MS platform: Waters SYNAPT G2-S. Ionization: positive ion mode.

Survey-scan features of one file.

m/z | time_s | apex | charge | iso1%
225.132 | 122 | 1.0e2 | - | -
140.978 | 123 | 1.2e2 | - | -
237.943 | 123 | 1.0e2 | - | -
281.051 | 124 | 1.8e2 | - | -
218.929 | 124 | 1.2e2 | - | -
268.921 | 124 | 1.2e2 | - | -
204.963 | 124 | 1.1e2 | - | -
295.894 | 124 | 1.1e2 | - | -
441.302 | 124 | 1.1e2 | - | -
172.986 | 124 | 1.0e2 | - | -
140.966 | 126 | 2.1e2 | - | -
231.899 | 126 | 1.7e2 | - | -
232.943 | 126 | 1.5e2 | - | -
275.887 | 126 | 1.5e2 | - | -
168.954 | 126 | 1.3e2 | - | -
143.959 | 126 | 1.0e2 | - | -
280.872 | 127 | 2.6e2 | - | -
224.881 | 127 | 1.6e2 | - | -
210.904 | 127 | 1.4e2 | - | -
313.905 | 127 | 1.2e2 | - | -
141.935 | 127 | 1.2e2 | - | -
191.143 | 127 | 1.1e2 | - | -
186.938 | 127 | 1.0e2 | - | -
257.247 | 128 | 1.9e2 | - | -
248.967 | 128 | 1.5e2 | - | -
380.226 | 128 | 1.2e2 | - | -
232.910 | 128 | 1.1e2 | - | -
281.006 | 128 | 1.1e2 | - | -
152.979 | 129 | 2.2e2 | - | -
235.170 | 129 | 2.1e2 | - | -
212.016 | 129 | 2.0e2 | - | -
276.907 | 129 | 1.8e2 | - | -
247.943 | 129 | 1.7e2 | - | -
154.982 | 129 | 1.4e2 | - | -
132.004 | 129 | 1.2e2 | - | -
194.909 | 129 | 1.0e2 | - | -
222.960 | 130 | 1.4e2 | - | -
172.943 | 130 | 1.2e2 | - | -
139.983 | 131 | 3.8e2 | - | -
160.917 | 131 | 1.3e2 | - | -
218.108 | 131 | 1.2e2 | - | -
154.932 | 132 | 2.3e2 | - | -
158.972 | 132 | 1.8e2 | - | -
287.890 | 132 | 1.5e2 | - | -
165.902 | 132 | 1.4e2 | - | -
223.910 | 132 | 1.4e2 | - | -
220.874 | 132 | 1.3e2 | - | -
264.871 | 133 | 1.7e2 | - | -
153.958 | 133 | 1.4e2 | - | -
218.942 | 133 | 1.3e2 | - | -
208.956 | 133 | 1.3e2 | - | -
295.881 | 133 | 1.2e2 | - | -
201.865 | 133 | 1.1e2 | - | -
258.151 | 135 | 1.5e2 | - | -
156.078 | 135 | 1.4e2 | - | -
159.946 | 135 | 1.3e2 | - | -
132.975 | 135 | 1.1e2 | - | -
193.907 | 135 | 1.1e2 | - | -
269.914 | 136 | 1.4e2 | - | -
232.927 | 136 | 1.3e2 | - | -
225.131 | 136 | 1.3e2 | - | -
239.237 | 136 | 1.1e2 | - | -
195.931 | 137 | 1.2e2 | - | -
182.985 | 137 | 1.1e2 | - | -
172.939 | 137 | 1.0e2 | - | -
296.861 | 137 | 1.0e2 | - | -
157.043 | 138 | 1.5e2 | - | -
232.910 | 138 | 1.5e2 | - | -
194.932 | 138 | 1.5e2 | - | -
270.913 | 138 | 1.1e2 | - | -
254.868 | 138 | 1.0e2 | - | -
170.963 | 139 | 2.1e2 | - | -
265.131 | 139 | 1.4e2 | - | -
175.920 | 139 | 1.3e2 | - | -
250.954 | 139 | 1.2e2 | - | -
318.865 | 140 | 1.4e2 | - | -
285.873 | 140 | 1.4e2 | - | -
223.906 | 140 | 1.3e2 | - | -
196.002 | 140 | 1.2e2 | - | -
217.940 | 140 | 1.1e2 | - | -
143.961 | 140 | 1.0e2 | - | -
206.916 | 141 | 2.5e2 | - | -
274.879 | 141 | 2.0e2 | - | -
393.220 | 141 | 1.6e2 | - | -
158.960 | 141 | 1.5e2 | - | -
161.132 | 141 | 1.5e2 | - | -
156.890 | 141 | 1.1e2 | - | -
207.945 | 141 | 9.9e1 | - | -
140.951 | 142 | 1.7e2 | - | -
232.947 | 142 | 1.5e2 | - | -
286.898 | 142 | 1.3e2 | - | -
226.926 | 142 | 1.2e2 | - | -
298.880 | 142 | 1.1e2 | - | -
210.932 | 142 | 1.1e2 | - | -
201.940 | 142 | 1.0e2 | - | -
154.991 | 144 | 2.3e2 | - | -
145.990 | 144 | 1.8e2 | - | -
184.957 | 144 | 1.4e2 | - | -
141.936 | 144 | 1.4e2 | - | -
125.986 | 144 | 1.4e2 | - | -
309.204 | 144 | 1.4e2 | - | -
311.166 | 144 | 1.2e2 | - | -
193.910 | 144 | 1.2e2 | - | -
160.917 | 144 | 1.2e2 | - | -
256.901 | 144 | 1.1e2 | - | -
269.918 | 145 | 1.7e2 | - | -
172.992 | 145 | 1.1e2 | - | -
204.965 | 145 | 1.1e2 | - | -
153.004 | 146 | 1.5e2 | - | -
138.972 | 146 | 1.4e2 | - | -
295.196 | 146 | 1.4e2 | - | -
158.977 | 146 | 1.2e2 | - | -
158.928 | 146 | 1.0e2 | - | -
230.957 | 147 | 1.6e2 | - | -
276.903 | 147 | 1.4e2 | - | -
242.889 | 147 | 1.3e2 | - | -
278.834 | 147 | 1.2e2 | - | -
170.915 | 147 | 1.0e2 | - | -
170.989 | 148 | 3.3e2 | - | -
194.940 | 148 | 1.5e2 | - | -
165.901 | 148 | 1.4e2 | - | -
218.942 | 148 | 1.1e2 | - | -
430.244 | 148 | 1.0e2 | - | -
227.177 | 149 | 2.5e2 | - | -
208.957 | 149 | 1.3e2 | - | -
188.988 | 150 | 4.7e2 | - | -
212.920 | 150 | 2.1e2 | - | -
274.879 | 150 | 1.5e2 | - | -
286.891 | 151 | 1.6e2 | - | -
316.869 | 151 | 1.0e2 | - | -
159.013 | 151 | 1.0e2 | - | -
139.963 | 152 | 2.1e2 | - | -
144.996 | 152 | 1.8e2 | - | -
195.930 | 152 | 1.3e2 | - | -
279.865 | 152 | 1.3e2 | - | -
220.111 | 152 | 1.3e2 | - | -
157.974 | 152 | 1.2e2 | - | -
300.872 | 152 | 1.1e2 | - | -
223.908 | 152 | 1.1e2 | - | -
277.874 | 152 | 1.1e2 | - | -
129.980 | 152 | 1.0e2 | - | -
242.885 | 153 | 1.4e2 | - | -
176.970 | 153 | 1.2e2 | - | -
172.942 | 153 | 1.0e2 | - | -
298.883 | 153 | 9.9e1 | - | -
218.867 | 154 | 2.9e2 | - | -
157.045 | 154 | 2.5e2 | - | -
269.916 | 154 | 1.7e2 | - | -
211.918 | 154 | 1.6e2 | - | -
203.942 | 154 | 1.5e2 | - | -
194.909 | 154 | 1.2e2 | - | -
226.874 | 154 | 1.2e2 | - | -
232.908 | 154 | 1.1e2 | - | -
185.895 | 154 | 1.1e2 | - | -
212.016 | 154 | 1.1e2 | - | -
156.962 | 155 | 6.2e2 | - | -
174.985 | 155 | 3.4e2 | - | -
293.110 | 155 | 1.8e2 | - | -
276.896 | 155 | 1.7e2 | - | -
232.942 | 155 | 1.6e2 | - | -
270.917 | 155 | 1.6e2 | - | -
282.908 | 155 | 1.1e2 | - | -
136.931 | 157 | 6.8e2 | - | -
157.974 | 157 | 1.2e2 | - | -
268.922 | 157 | 1.1e2 | - | -
137.071 | 157 | 9.9e1 | - | -
269.918 | 158 | 1.7e2 | - | -
172.152 | 158 | 1.7e2 | - | -
352.189 | 158 | 1.3e2 | - | -
132.977 | 158 | 1.3e2 | - | -
328.876 | 158 | 1.2e2 | - | -
287.887 | 158 | 1.1e2 | - | -
150.914 | 159 | 2.3e2 | - | -
216.941 | 159 | 2.3e2 | - | -
275.890 | 159 | 1.6e2 | - | -
268.914 | 159 | 1.4e2 | - | -
226.923 | 159 | 1.2e2 | - | -
186.923 | 159 | 1.2e2 | - | -
228.894 | 159 | 1.2e2 | - | -
131.083 | 161 | 1.5e2 | - | -
125.986 | 161 | 1.4e2 | - | -
295.886 | 161 | 1.4e2 | - | -
298.877 | 161 | 1.0e2 | - | -
156.077 | 162 | 1.8e2 | - | -
203.053 | 162 | 1.6e2 | - | -
279.865 | 162 | 1.3e2 | - | -
282.224 | 162 | 1.3e2 | - | -
218.938 | 162 | 1.2e2 | - | -
286.920 | 163 | 1.3e2 | - | -
242.922 | 163 | 1.3e2 | - | -
277.859 | 163 | 1.0e2 | - | -
170.978 | 164 | 6.1e2 | - | -
299.294 | 164 | 2.8e2 | - | -
140.967 | 164 | 1.5e2 | - | -
220.872 | 164 | 1.4e2 | - | -
139.050 | 164 | 1.2e2 | - | -
309.200 | 164 | 1.2e2 | - | -
220.935 | 165 | 2.3e2 | - | -
258.886 | 165 | 2.0e2 | - | -
198.958 | 165 | 1.4e2 | - | -
222.959 | 165 | 1.3e2 | - | -
182.985 | 165 | 1.0e2 | - | -
172.979 | 165 | 1.0e2 | - | -
142.965 | 166 | 2.4e2 | - | -
233.074 | 166 | 1.4e2 | - | -
295.193 | 166 | 1.2e2 | - | -
236.878 | 166 | 1.1e2 | - | -
273.888 | 166 | 9.9e1 | - | -
264.872 | 167 | 2.0e2 | - | -
195.121 | 167 | 1.5e2 | - | -
221.162 | 167 | 1.5e2 | - | -
171.977 | 167 | 1.1e2 | - | -
174.972 | 168 | 5.6e2 | - | -
284.893 | 168 | 1.9e2 | - | -
223.906 | 168 | 1.6e2 | - | -
270.918 | 168 | 1.5e2 | - | -
119.087 | 168 | 1.3e2 | - | -
256.896 | 168 | 1.2e2 | - | -
176.981 | 168 | 1.1e2 | - | -
293.107 | 168 | 1.1e2 | - | -
244.934 | 170 | 1.4e2 | - | -
296.904 | 170 | 1.4e2 | - | -
144.992 | 170 | 1.3e2 | - | -
124.956 | 170 | 1.1e2 | - | -
175.131 | 171 | 1.2e2 | - | -
186.185 | 171 | 1.1e2 | - | -
262.861 | 171 | 1.0e2 | - | -
219.211 | 172 | 1.3e2 | - | -
157.961 | 172 | 1.3e2 | - | -
234.936 | 172 | 1.3e2 | - | -
170.914 | 172 | 1.2e2 | - | -
154.984 | 172 | 1.1e2 | - | -
220.874 | 173 | 1.5e2 | - | -
191.143 | 173 | 1.3e2 | - | -
230.958 | 173 | 1.1e2 | - | -
206.930 | 173 | 1.1e2 | - | -
275.885 | 173 | 1.0e2 | - | -
212.964 | 174 | 1.8e2 | - | -
226.953 | 174 | 1.7e2 | - | -
132.004 | 174 | 1.2e2 | - | -
163.001 | 174 | 1.1e2 | - | -
393.221 | 174 | 1.1e2 | - | -
195.943 | 174 | 1.1e2 | - | -
154.967 | 174 | 9.9e1 | - | -
309.203 | 175 | 1.3e2 | - | -
242.886 | 175 | 1.2e2 | - | -
239.237 | 175 | 1.2e2 | - | -
286.923 | 175 | 1.1e2 | - | -
300.874 | 175 | 9.9e1 | - | -
209.928 | 176 | 2.1e2 | - | -
225.132 | 176 | 1.9e2 | - | -
112.052 | 176 | 1.6e2 | - | -
232.909 | 176 | 1.4e2 | - | -
295.197 | 176 | 1.3e2 | - | -
193.909 | 176 | 1.2e2 | - | -
217.955 | 176 | 1.2e2 | - | -
143.998 | 176 | 1.1e2 | - | -
184.957 | 176 | 1.1e2 | - | -
245.077 | 176 | 1.0e2 | - | -
224.927 | 177 | 1.7e2 | - | -
148.019 | 177 | 1.5e2 | - | -
365.104 | 177 | 1.2e2 | - | -
175.131 | 177 | 1.2e2 | - | -
259.893 | 179 | 1.6e2 | - | -
186.924 | 179 | 1.4e2 | - | -
134.039 | 179 | 1.3e2 | - | -
192.949 | 179 | 1.2e2 | - | -
173.001 | 179 | 1.2e2 | - | -
297.876 | 179 | 1.1e2 | - | -
158.964 | 179 | 1.0e2 | - | -
220.905 | 179 | 1.0e2 | - | -
210.950 | 180 | 1.5e2 | - | -
256.897 | 180 | 1.2e2 | - | -
158.927 | 180 | 1.2e2 | - | -
234.933 | 181 | 2.2e2 | - | -
259.962 | 181 | 2.0e2 | - | -
247.945 | 181 | 1.7e2 | - | -
218.938 | 181 | 1.2e2 | - | -
370.204 | 181 | 1.1e2 | - | -
245.079 | 181 | 1.0e2 | - | -
264.901 | 181 | 1.0e2 | - | -
176.979 | 181 | 9.9e1 | - | -
140.951 | 182 | 1.6e2 | - | -
158.962 | 182 | 1.5e2 | - | -
216.099 | 182 | 1.3e2 | - | -
271.903 | 182 | 1.2e2 | - | -
288.925 | 182 | 1.0e2 | - | -
391.287 | 183 | 2.1e2 | - | -
278.835 | 183 | 1.2e2 | - | -
184.992 | 183 | 1.1e2 | - | -
279.860 | 183 | 1.1e2 | - | -
205.930 | 184 | 1.2e2 | - | -
168.955 | 184 | 1.2e2 | - | -
224.128 | 185 | 6.9e2 | - | -
161.133 | 185 | 1.8e2 | - | -
160.966 | 185 | 1.4e2 | - | -
217.860 | 185 | 1.4e2 | - | -
173.930 | 185 | 1.1e2 | - | -
277.874 | 185 | 1.1e2 | - | -
172.943 | 185 | 1.1e2 | - | -
286.923 | 186 | 1.9e2 | - | -
182.986 | 186 | 1.7e2 | - | -
276.895 | 186 | 1.7e2 | - | -
272.930 | 186 | 1.5e2 | - | -
141.935 | 186 | 1.4e2 | - | -
102.970 | 186 | 1.0e2 | - | -
195.121 | 188 | 2.1e2 | - | -
143.040 | 188 | 1.3e2 | - | -
194.908 | 188 | 1.0e2 | - | -
218.108 | 190 | 3.2e2 | - | -
150.914 | 190 | 1.4e2 | - | -
223.907 | 190 | 1.3e2 | - | -
248.967 | 190 | 1.3e2 | - | -
208.955 | 190 | 1.3e2 | - | -
144.992 | 190 | 1.2e2 | - | -
279.865 | 190 | 1.1e2 | - | -
191.143 | 190 | 1.1e2 | - | -
334.875 | 190 | 1.0e2 | - | -
119.049 | 190 | 1.0e2 | - | -
217.956 | 191 | 1.6e2 | - | -
190.995 | 191 | 1.2e2 | - | -
186.936 | 191 | 1.0e2 | - | -
236.878 | 191 | 1.0e2 | - | -
209.950 | 192 | 3.9e2 | - | -
232.929 | 192 | 1.5e2 | - | -
296.846 | 192 | 1.4e2 | - | -
218.927 | 192 | 1.3e2 | - | -
220.181 | 192 | 1.2e2 | - | -
233.075 | 193 | 1.5e2 | - | -
157.962 | 193 | 1.2e2 | - | -
242.919 | 193 | 1.2e2 | - | -
290.077 | 193 | 1.1e2 | - | -
142.965 | 194 | 2.2e2 | - | -
114.092 | 194 | 1.3e2 | - | -
203.939 | 194 | 1.2e2 | - | -
244.937 | 194 | 1.2e2 | - | -
128.986 | 194 | 1.2e2 | - | -
265.901 | 194 | 1.0e2 | - | -
209.950 | 195 | 3.9e2 | - | -
189.945 | 195 | 1.7e2 | - | -
158.974 | 195 | 1.6e2 | - | -
272.876 | 195 | 1.3e2 | - | -
271.909 | 195 | 1.0e2 | - | -
142.961 | 196 | 1.9e2 | - | -
132.976 | 196 | 1.4e2 | - | -
194.935 | 196 | 1.4e2 | - | -
248.965 | 196 | 1.4e2 | - | -
124.956 | 196 | 1.3e2 | - | -
258.149 | 196 | 1.2e2 | - | -
277.871 | 196 | 1.1e2 | - | -
275.886 | 197 | 1.4e2 | - | -
256.900 | 197 | 1.3e2 | - | -
203.052 | 197 | 1.2e2 | - | -
187.925 | 197 | 1.2e2 | - | -
273.892 | 197 | 1.1e2 | - | -
186.965 | 198 | 1.6e2 | - | -
213.159 | 198 | 1.2e2 | - | -
208.910 | 199 | 1.4e2 | - | -
239.957 | 199 | 1.3e2 | - | -
132.968 | 199 | 1.2e2 | - | -
264.900 | 199 | 1.0e2 | - | -
414.269 | 200 | 1.7e2 | - | -
391.283 | 200 | 1.5e2 | - | -
276.900 | 200 | 1.5e2 | - | -
380.223 | 200 | 1.1e2 | - | -
208.957 | 201 | 1.6e2 | - | -
167.019 | 201 | 1.5e2 | - | -
208.133 | 201 | 1.5e2 | - | -
247.943 | 201 | 1.3e2 | - | -
132.003 | 201 | 1.3e2 | - | -
156.890 | 201 | 1.2e2 | - | -
230.953 | 201 | 1.2e2 | - | -
282.220 | 201 | 1.2e2 | - | -
244.937 | 201 | 1.2e2 | - | -
197.987 | 201 | 1.0e2 | - | -
237.909 | 201 | 1.0e2 | - | -
293.110 | 202 | 1.8e2 | - | -
213.921 | 202 | 1.7e2 | - | -
224.926 | 202 | 1.2e2 | - | -
268.921 | 203 | 1.2e2 | - | -
233.078 | 203 | 1.1e2 | - | -
276.907 | 205 | 2.0e2 | - | -
234.937 | 205 | 1.5e2 | - | -
192.932 | 205 | 1.3e2 | - | -
189.936 | 205 | 1.3e2 | - | -
217.860 | 205 | 1.2e2 | - | -
234.947 | 206 | 1.8e2 | - | -
298.880 | 206 | 1.5e2 | - | -
262.861 | 206 | 1.4e2 | - | -
284.896 | 206 | 1.2e2 | - | -
271.908 | 206 | 1.2e2 | - | -
309.203 | 207 | 1.1e2 | - | -
352.193 | 208 | 2.1e2 | - | -
299.293 | 208 | 1.4e2 | - | -
281.051 | 208 | 1.4e2 | - | -
209.942 | 208 | 1.3e2 | - | -
247.893 | 208 | 1.3e2 | - | -
212.016 | 208 | 1.1e2 | - | -
269.919 | 208 | 1.1e2 | - | -
279.159 | 208 | 1.1e2 | - | -
